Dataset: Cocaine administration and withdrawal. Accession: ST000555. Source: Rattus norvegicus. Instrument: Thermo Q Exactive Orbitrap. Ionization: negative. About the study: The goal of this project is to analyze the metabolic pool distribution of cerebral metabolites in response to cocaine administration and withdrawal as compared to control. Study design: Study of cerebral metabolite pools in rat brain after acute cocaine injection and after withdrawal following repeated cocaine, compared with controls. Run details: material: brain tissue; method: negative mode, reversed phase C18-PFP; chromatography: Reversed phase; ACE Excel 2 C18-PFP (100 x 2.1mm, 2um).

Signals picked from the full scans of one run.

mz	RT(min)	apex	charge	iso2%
849.8	5.34	1.8e4	-	-
655.7	5.34	1.7e4	-	-
431.3	5.34	1.7e4	-	-
701.8	5.34	1.7e4	-	-
683.0	5.34	1.6e4	-	-
628.0	5.34	1.5e4	-	-
247.2	5.34	1.5e4	-	-
691.8	5.34	1.2e4	-	-
909.5	5.34	1.2e4	-	-
839.6	5.34	1.2e4	-	-
545.5	5.34	1.1e4	-	-
919.4	5.34	1.0e4	-	-
250.4	5.34	7.9e3	-	-
334.4	5.35	3.1e4	-	-
542.3	5.35	3.1e4	-	-
392.3	5.35	2.9e4	-	-
699.4	5.35	2.8e4	-	-
896.2	5.35	2.8e4	-	-
493.4	5.35	2.7e4	-	-
731.6	5.35	2.6e4	-	-
679.5	5.35	2.3e4	-	-
461.3	5.35	2.3e4	-	-
584.3	5.35	2.2e4	-	-
115.1	5.35	2.1e4	-	-
851.0	5.35	2.0e4	-	-
223.2	5.35	1.6e4	-	-
811.7	5.35	1.6e4	-	-
882.5	5.35	1.4e4	-	-
942.6	5.35	1.2e4	-	-
165.1	5.35	7.4e3	-	-
700.7	5.35	2.1e4	-	-
903.3	5.35	1.9e4	-	-
354.0	5.35	1.4e4	-	-
145.0	5.35	1.3e4	-	-
360.2	5.36	2.0e4	-	-
271.4	5.36	1.9e4	-	-
969.0	5.36	1.6e4	-	-
922.8	5.36	1.5e4	-	-
677.4	5.36	1.3e4	-	-
685.7	5.36	1.3e4	-	-
173.0	5.36	1.2e4	-	-
286.4	5.36	9.9e3	-	-
940.2	5.37	3.7e4	1	-
297.3	5.37	2.8e4	-	-
556.8	5.37	2.2e4	-	-
832.5	5.37	2.2e4	-	-
846.7	5.37	1.8e4	-	-
270.2	5.37	1.4e4	-	-
511.4	5.37	1.4e4	-	-
933.8	5.37	1.3e4	-	-
950.2	5.37	1.2e4	-	-
105.1	5.37	1.0e4	-	-
680.2	5.37	9.9e3	-	-
654.9	5.37	3.3e4	-	-
914.9	5.37	3.3e4	-	-
904.4	5.37	2.7e4	-	-
891.1	5.37	2.4e4	-	-
410.5	5.37	2.3e4	-	-
349.1	5.37	2.3e4	-	-
499.3	5.37	2.2e4	1	-
632.3	5.37	2.0e4	-	-
513.0	5.37	1.8e4	-	-
199.2	5.37	1.4e4	-	-
883.4	5.37	1.3e4	-	-
676.0	5.37	1.2e4	-	-
952.8	5.37	1.2e4	-	-
489.5	5.37	1.2e4	-	-
723.1	5.37	1.1e4	-	-
767.1	5.37	1.0e4	-	-
668.9	5.37	9.6e3	-	-
653.4	5.38	3.7e4	-	-
376.8	5.38	3.2e4	-	-
662.3	5.38	3.2e4	-	-
849.2	5.38	3.1e4	1	-
389.2	5.38	2.8e4	-	-
952.1	5.38	2.7e4	-	-
809.4	5.38	2.6e4	-	-
533.3	5.38	2.6e4	-	-
400.7	5.38	2.5e4	-	-
203.2	5.38	2.0e4	-	-
961.9	5.38	1.8e4	-	-
807.5	5.38	1.5e4	-	-
744.3	5.38	1.4e4	-	-
979.3	5.38	1.4e4	-	-
361.4	5.38	1.3e4	-	-
936.3	5.38	1.2e4	-	-
439.3	5.38	1.1e4	-	-
748.8	5.38	1.1e4	-	-
771.2	5.38	9.8e3	-	-
788.6	5.38	8.3e3	-	-
422.9	5.39	3.8e4	-	-
886.5	5.39	3.4e4	-	-
954.5	5.39	3.0e4	-	-
611.3	5.39	2.8e4	-	-
545.6	5.39	2.3e4	-	-
497.1	5.39	2.1e4	-	-
928.4	5.39	1.9e4	-	-
826.6	5.39	1.8e4	-	-
816.0	5.39	1.7e4	-	-
715.5	5.39	1.6e4	-	-
565.1	5.39	1.3e4	-	-
424.7	5.39	1.0e4	-	-
751.2	5.39	9.0e3	-	-
765.4	5.39	8.9e3	-	-
726.4	5.39	8.7e3	-	-
343.1	5.39	7.7e3	-	-
470.4	5.39	7.3e3	-	-
190.2	5.39	7.0e3	-	-
367.3	5.39	1.6e4	-	-
838.7	5.39	1.5e4	-	-
898.2	5.39	1.1e4	-	-
360.9	5.39	9.5e3	-	-
764.4	5.39	8.2e3	-	-
641.6	5.39	7.4e3	-	-
501.0	5.39	6.4e3	-	-
882.8	5.40	2.7e4	-	-
610.9	5.40	2.0e4	-	-
413.4	5.40	1.7e4	-	-
958.8	5.40	1.6e4	-	-
472.3	5.40	1.4e4	-	-
671.2	5.40	1.1e4	-	-
758.8	5.40	1.1e4	-	-
626.6	5.40	1.0e4	-	-
169.1	5.40	6.0e3	-	-
459.4	5.41	3.2e4	-	-
946.1	5.41	2.9e4	-	-
318.6	5.41	1.7e4	-	-
697.2	5.41	1.5e4	-	-
517.4	5.41	3.6e4	-	-
774.7	5.41	2.2e4	-	-
812.7	5.41	1.4e4	-	-
914.2	5.41	1.4e4	-	-
930.3	5.42	3.0e4	-	-
313.2	5.42	3.0e4	-	-
359.3	5.42	2.9e4	-	-
651.9	5.42	1.6e4	-	-
491.3	5.42	7.6e3	-	-
299.2	5.42	3.3e4	-	-
129.1	5.42	2.9e4	-	-
924.2	5.42	2.6e4	1	-
121.1	5.42	2.4e4	-	-
715.7	5.42	2.4e4	-	-
897.3	5.42	2.1e4	-	-
227.3	5.42	1.8e4	-	-
982.9	5.42	1.7e4	-	-
813.3	5.42	1.5e4	-	-
868.4	5.42	1.1e4	-	-
884.0	5.42	1.0e4	-	-
115.1	5.43	3.4e4	-	-
611.7	5.43	3.4e4	-	-
758.5	5.43	2.7e4	-	-
996.0	5.43	2.6e4	-	-
458.3	5.43	2.6e4	-	-
761.8	5.43	2.6e4	-	-
391.0	5.43	2.5e4	-	-
265.5	5.43	2.0e4	-	-
953.9	5.43	1.9e4	-	-
457.4	5.43	1.9e4	-	-
113.0	5.43	1.6e4	-	-
369.3	5.43	1.5e4	-	-
417.3	5.44	3.7e4	-	-
601.2	5.44	3.4e4	-	-
647.8	5.44	3.3e4	-	-
572.4	5.44	3.0e4	-	-
922.0	5.44	2.9e4	-	-
811.4	5.44	2.9e4	-	-
583.3	5.44	2.5e4	-	-
962.5	5.44	2.1e4	-	-
657.3	5.44	2.0e4	-	-
531.9	5.44	1.9e4	-	-
770.4	5.44	1.7e4	-	-
437.4	5.44	1.7e4	-	-
972.1	5.44	1.6e4	-	-
319.5	5.44	1.6e4	-	-
739.8	5.44	1.5e4	-	-
477.3	5.44	1.3e4	-	-
183.2	5.44	1.2e4	-	-
676.6	5.44	1.1e4	-	-
123.1	5.44	1.1e4	-	-
872.0	5.44	7.0e3	-	-
699.6	5.44	3.1e4	-	-
698.4	5.44	3.0e4	-	-
370.5	5.44	1.9e4	-	-
519.5	5.44	1.8e4	-	-
946.9	5.44	1.7e4	-	-
917.5	5.45	2.8e4	1	-
397.3	5.45	1.8e4	-	-
435.3	5.45	1.7e4	-	-
817.2	5.45	1.6e4	-	-
308.4	5.45	1.4e4	-	-
167.1	5.45	6.3e3	-	-
632.6	5.46	3.3e4	-	-
480.4	5.46	2.5e4	-	-
548.9	5.46	2.5e4	-	-
603.3	5.46	2.3e4	-	-
213.2	5.46	1.8e4	-	-
448.8	5.46	1.8e4	-	-
321.4	5.46	1.7e4	-	-
492.4	5.46	1.1e4	-	-
105.0	5.46	8.2e3	-	-
774.7	5.46	3.6e4	-	-
311.3	5.46	3.6e4	-	-
921.0	5.46	3.6e4	-	-
838.6	5.46	3.6e4	-	-
943.8	5.46	3.5e4	-	-
849.5	5.46	3.4e4	-	-
89.1	5.46	3.4e4	-	-
661.9	5.46	3.2e4	-	-
556.3	5.46	3.1e4	-	-
500.4	5.46	2.8e4	-	-
382.1	5.46	2.2e4	-	-
686.1	5.46	2.1e4	-	-
95.0	5.46	2.0e4	-	-
811.7	5.46	1.9e4	-	-
826.6	5.46	1.8e4	-	-
846.6	5.46	1.6e4	-	-
956.3	5.46	1.4e4	-	-
101.0	5.46	1.3e4	-	-
742.3	5.46	8.9e3	-	-
714.4	5.47	3.8e4	-	-
911.2	5.47	3.7e4	-	-
325.4	5.47	3.5e4	-	-
366.1	5.47	3.1e4	-	-
931.4	5.47	2.9e4	-	-
906.3	5.47	2.5e4	-	-
829.8	5.47	2.2e4	-	-
335.4	5.47	2.2e4	-	-
171.2	5.47	1.8e4	-	-
995.7	5.47	1.8e4	-	-
823.6	5.47	1.5e4	-	-
363.2	5.47	1.3e4	-	-
740.6	5.47	1.2e4	-	-
992.6	5.47	8.2e3	-	-
356.4	5.47	8.0e3	-	-
754.6	5.47	6.9e3	-	-
891.2	5.48	3.2e4	-	-
347.4	5.48	3.2e4	-	-
716.6	5.48	2.8e4	-	-
429.1	5.48	2.6e4	-	-
185.1	5.48	2.6e4	-	-
719.9	5.48	2.5e4	-	-
676.0	5.48	2.3e4	-	-
687.5	5.48	2.2e4	-	-
493.6	5.48	1.7e4	-	-
798.5	5.48	1.6e4	-	-
927.4	5.48	1.4e4	-	-
229.1	5.48	1.4e4	-	-
169.2	5.48	1.3e4	-	-
575.3	5.48	1.2e4	-	-
776.1	5.48	1.1e4	-	-
595.6	5.48	9.6e3	-	-
399.2	5.48	9.0e3	-	-
466.5	5.48	6.9e3	-	-
334.3	5.48	2.9e4	-	-
895.3	5.48	2.0e4	-	-
247.3	5.48	1.9e4	-	-
914.1	5.48	1.9e4	-	-
684.4	5.48	1.9e4	-	-
960.5	5.48	1.7e4	-	-
694.2	5.48	1.6e4	-	-
686.8	5.48	1.4e4	-	-
291.3	5.48	1.4e4	-	-
709.3	5.48	8.2e3	-	-
426.9	5.49	2.0e4	-	-
377.2	5.49	1.5e4	-	-
941.9	5.49	1.4e4	-	-
971.3	5.49	1.3e4	-	-
854.4	5.49	1.1e4	-	-
794.4	5.49	1.0e4	-	-
729.7	5.49	9.2e3	-	-
557.7	5.49	8.2e3	-	-
253.3	5.50	3.6e4	-	-
883.1	5.50	2.0e4	-	-
837.5	5.50	1.9e4	-	-
301.3	5.50	1.8e4	-	-
505.5	5.50	1.5e4	-	-
947.2	5.50	1.4e4	-	-
506.8	5.50	1.4e4	-	-
690.7	5.50	1.3e4	-	-
407.4	5.50	1.1e4	-	-
973.8	5.50	1.1e4	-	-
932.3	5.50	1.1e4	-	-
865.1	5.50	8.8e3	-	-
985.7	5.50	8.7e3	-	-
251.2	5.50	7.5e3	-	-
989.2	5.50	6.8e3	-	-
953.5	5.50	1.3e4	-	-
719.6	5.50	9.5e3	-	-
699.5	5.50	8.4e3	-	-
697.3	5.50	7.1e3	-	-
555.5	5.51	1.5e4	-	-
926.1	5.51	1.3e4	-	-
706.8	5.51	1.2e4	-	-
221.1	5.51	1.1e4	-	-
964.5	5.51	1.1e4	-	-
872.6	5.51	1.1e4	-	-
383.3	5.52	2.1e4	-	-
479.5	5.52	1.9e4	-	-
918.2	5.52	1.7e4	-	-
201.0	5.52	1.6e4	-	-
673.9	5.52	1.6e4	-	-
852.5	5.52	1.6e4	-	-
885.4	5.52	1.3e4	-	-
827.8	5.52	8.8e3	-	-
991.0	5.52	7.4e3	-	-
619.0	5.52	6.8e3	-	-
711.0	5.52	5.9e3	-	-
849.7	5.52	3.1e4	-	-
891.3	5.52	2.9e4	-	-
864.3	5.52	2.8e4	-	-
728.6	5.52	1.9e4	-	-
922.6	5.52	1.7e4	-	-
981.3	5.52	1.6e4	-	-
992.0	5.52	1.5e4	-	-
316.2	5.52	1.5e4	-	-
943.1	5.52	1.3e4	-	-
970.2	5.52	1.1e4	-	-
398.6	5.52	8.8e3	-	-
685.5	5.52	8.4e3	-	-
848.6	5.52	8.3e3	-	-
817.1	5.52	8.1e3	-	-
630.5	5.52	8.0e3	-	-
474.7	5.52	5.9e3	-	-
886.8	5.53	2.6e4	-	-
184.1	5.53	2.3e4	-	-
372.3	5.53	2.0e4	-	-
893.6	5.53	1.5e4	-	-
895.9	5.53	1.3e4	-	-
825.8	5.53	1.2e4	-	-
341.3	5.53	8.4e3	-	-
948.3	5.53	6.9e3	-	-
712.6	5.53	6.2e3	-	-
601.2	5.53	5.7e3	-	-
898.9	5.54	2.7e4	-	-
938.2	5.54	2.7e4	-	-
914.5	5.54	2.5e4	-	-
946.0	5.54	2.4e4	-	-
651.6	5.54	2.2e4	1	-
382.2	5.54	2.0e4	-	-
381.3	5.54	2.0e4	-	-
659.5	5.54	1.6e4	-	-
840.1	5.54	1.5e4	-	-
870.4	5.54	1.3e4	-	-
603.3	5.54	1.2e4	-	-
969.1	5.54	1.1e4	-	-
960.1	5.54	1.1e4	1	-
437.3	5.54	8.6e3	-	-
465.4	5.54	8.5e3	-	-
975.9	5.54	8.4e3	-	-
860.4	5.54	2.6e4	-	-
980.7	5.54	2.1e4	-	-
952.1	5.54	1.2e4	-	-
846.5	5.54	1.1e4	-	-
708.1	5.54	8.5e3	-	-
919.5	5.54	8.2e3	-	-
909.4	5.54	7.8e3	-	-
393.2	5.55	1.4e4	-	-
928.0	5.55	1.3e4	-	-
920.4	5.55	1.1e4	1	-
686.5	5.55	6.9e3	-	-
443.5	5.55	6.4e3	-	-
631.0	5.55	6.4e3	-	-
370.7	5.55	6.1e3	-	-
939.4	5.56	2.6e4	1	-
499.7	5.56	2.0e4	-	-
433.4	5.56	1.8e4	-	-
882.3	5.56	1.4e4	-	-
605.7	5.56	1.1e4	-	-
965.3	5.56	9.9e3	-	-
970.5	5.56	9.8e3	-	-
711.4	5.56	8.4e3	-	-
908.9	5.56	7.6e3	-	-
534.5	5.56	1.9e4	-	-
685.9	5.56	1.3e4	-	-
599.3	5.56	1.3e4	-	-
732.5	5.56	8.2e3	-	-
267.2	5.56	8.1e3	-	-
771.6	5.56	8.0e3	-	-
809.8	5.56	7.5e3	-	-
573.3	5.56	7.4e3	-	-
509.3	5.56	6.3e3	-	-
702.7	5.56	6.2e3	-	-
286.7	5.56	5.8e3	-	-
838.7	5.57	3.0e4	-	-
519.5	5.57	2.3e4	-	-
931.3	5.57	2.3e4	-	-
886.3	5.57	2.2e4	-	-
239.1	5.57	1.7e4	-	-
693.0	5.57	1.4e4	-	-
989.2	5.57	1.1e4	1	-
821.7	5.57	1.0e4	1	-
758.6	5.57	9.9e3	-	-
390.4	5.57	9.6e3	-	-
596.5	5.57	8.2e3	-	-
298.5	5.57	8.1e3	-	-
907.2	5.57	7.5e3	-	-
642.0	5.57	6.2e3	-	-
351.3	5.57	3.4e4	-	-
905.3	5.57	3.0e4	-	-
954.4	5.57	2.7e4	1	-
